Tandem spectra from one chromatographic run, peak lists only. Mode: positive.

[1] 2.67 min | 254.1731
1) moz 254.1730 rel 100
2) moz 232.9290 rel 7
3) moz 213.0439 rel 5
4) moz 195.1014 rel 4
5) moz 193.8996 rel 4
6) moz 160.9603 rel 4
7) moz 142.9453 rel 4
8) moz 128.9539 rel 4
9) moz 123.0806 rel 5
10) moz 91.8928 rel 8
11) moz 91.8904 rel 5
12) moz 89.0598 rel 5
13) moz 87.0443 rel 6
14) moz 66.9840 rel 3
15) moz 55.0581 rel 3
16) moz 53.9422 rel 3

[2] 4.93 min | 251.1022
1) moz 251.1022 rel 100
2) moz 236.0390 rel 4
3) moz 124.8701 rel 3
4) moz 119.1231 rel 4
5) moz 111.9940 rel 3
6) moz 109.1014 rel 4
7) moz 99.8956 rel 4
8) moz 93.0763 rel 3
9) moz 91.8929 rel 7
10) moz 91.8901 rel 8
11) moz 87.0443 rel 6
12) moz 80.9482 rel 12
13) moz 69.9221 rel 4
14) moz 65.0890 rel 3
15) moz 60.9393 rel 3
16) moz 59.0497 rel 4
17) moz 58.0319 rel 3

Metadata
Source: Homo sapiens
Acquired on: Q Exactive
Material: serum
Dataset: U19 T1000 Serum Untargeted Metabolomics
